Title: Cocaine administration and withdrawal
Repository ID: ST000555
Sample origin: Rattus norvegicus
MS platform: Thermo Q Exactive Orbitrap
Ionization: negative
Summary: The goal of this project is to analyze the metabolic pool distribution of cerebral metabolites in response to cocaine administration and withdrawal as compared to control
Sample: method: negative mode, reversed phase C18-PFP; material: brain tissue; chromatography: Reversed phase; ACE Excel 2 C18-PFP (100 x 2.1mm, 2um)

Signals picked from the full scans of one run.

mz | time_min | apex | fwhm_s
615.3 | 5.30 | 3.2e4 | 2
470.2 | 5.30 | 3.0e4 | 1
658.2 | 5.30 | 2.9e4 | 3
537.6 | 5.30 | 1.7e4 | 3
637.3 | 5.30 | 1.6e4 | 3
954.5 | 5.30 | 1.5e4 | 3
638.2 | 5.30 | 1.2e4 | 2
435.3 | 5.30 | 6.8e3 | 2
517.6 | 5.30 | 2.7e4 | 3
847.6 | 5.30 | 2.2e4 | 9
689.7 | 5.30 | 1.3e4 | 1
792.4 | 5.30 | 9.3e3 | 4
807.1 | 5.30 | 8.8e3 | 3
129.1 | 5.30 | 8.3e3 | 5
926.3 | 5.30 | 7.8e3 | 3
516.4 | 5.31 | 3.7e4 | 1
298.5 | 5.31 | 3.2e4 | 2
816.2 | 5.31 | 3.1e4 | 3
848.7 | 5.31 | 3.0e4 | 3
572.4 | 5.31 | 2.0e4 | 2
528.2 | 5.31 | 1.9e4 | 2
468.6 | 5.31 | 1.8e4 | 2
400.5 | 5.31 | 1.3e4 | 3
574.3 | 5.31 | 1.2e4 | 2
559.5 | 5.31 | 1.1e4 | 4
790.1 | 5.31 | 9.9e3 | 3
267.2 | 5.31 | 9.3e3 | 2
624.5 | 5.31 | 8.4e3 | 2
583.0 | 5.32 | 3.5e4 | 3
361.1 | 5.32 | 3.4e4 | 2
347.4 | 5.32 | 3.4e4 | 3
939.1 | 5.32 | 2.9e4 | 3
591.1 | 5.32 | 2.5e4 | 2
987.3 | 5.32 | 2.4e4 | 3
349.2 | 5.32 | 1.7e4 | 2
690.5 | 5.32 | 1.2e4 | 3
704.9 | 5.32 | 9.3e3 | 2
497.4 | 5.32 | 8.2e3 | 8
260.1 | 5.32 | 8.0e3 | 3
586.6 | 5.32 | 7.3e3 | 4
763.6 | 5.32 | 6.2e3 | 3
622.7 | 5.32 | 2.3e4 | 2
143.1 | 5.32 | 1.6e4 | 3
821.6 | 5.32 | 1.6e4 | 3
328.3 | 5.32 | 1.4e4 | 3
775.6 | 5.32 | 1.1e4 | 4
534.0 | 5.33 | 3.7e4 | 3
608.5 | 5.33 | 3.5e4 | 4
713.3 | 5.33 | 3.1e4 | 4
609.4 | 5.33 | 2.7e4 | 2
257.3 | 5.33 | 2.2e4 | 6
416.2 | 5.33 | 1.5e4 | 3
889.7 | 5.34 | 3.9e4 | 2
671.4 | 5.34 | 3.6e4 | 3
473.2 | 5.34 | 3.2e4 | 4
249.4 | 5.34 | 3.1e4 | 2
646.5 | 5.34 | 2.9e4 | 3
565.7 | 5.34 | 2.8e4 | 3
965.6 | 5.34 | 1.8e4 | 2
423.5 | 5.34 | 1.5e4 | 4
113.1 | 5.34 | 1.4e4 | 3
85.0 | 5.34 | 9.8e3 | 5
285.8 | 5.34 | 3.6e4 | 2
366.2 | 5.34 | 3.5e4 | 2
701.0 | 5.34 | 3.4e4 | 2
945.6 | 5.34 | 3.4e4 | 4
867.3 | 5.34 | 3.3e4 | 2
874.4 | 5.34 | 3.2e4 | 4
479.7 | 5.34 | 2.8e4 | 3
157.1 | 5.34 | 2.8e4 | 2
680.1 | 5.34 | 2.4e4 | 4
419.3 | 5.34 | 2.0e4 | 5
467.3 | 5.34 | 1.6e4 | 4
745.3 | 5.34 | 1.4e4 | 6
334.3 | 5.35 | 3.7e4 | 3
656.3 | 5.35 | 3.6e4 | 6
424.9 | 5.35 | 3.4e4 | 6
663.2 | 5.35 | 3.2e4 | 2
920.3 | 5.35 | 2.8e4 | 3
355.3 | 5.35 | 2.6e4 | 3
543.2 | 5.35 | 2.5e4 | 3
270.3 | 5.35 | 2.3e4 | 4
457.4 | 5.35 | 2.0e4 | 3
627.4 | 5.35 | 1.7e4 | 5
566.3 | 5.35 | 1.6e4 | 6
842.6 | 5.35 | 1.6e4 | 5
95.1 | 5.35 | 1.1e4 | 3
666.4 | 5.36 | 2.4e4 | 6
398.4 | 5.36 | 2.0e4 | 3
678.7 | 5.36 | 1.8e4 | 4
792.3 | 5.36 | 1.7e4 | 3
834.3 | 5.37 | 2.7e4 | 2
810.5 | 5.37 | 2.7e4 | 2
517.5 | 5.37 | 2.5e4 | 3
877.3 | 5.37 | 1.3e4 | 3
489.5 | 5.37 | 9.5e3 | 3
703.6 | 5.37 | 7.6e3 | 3
688.5 | 5.37 | 3.7e4 | 3
731.6 | 5.37 | 3.1e4 | 2
698.7 | 5.37 | 3.1e4 | 4
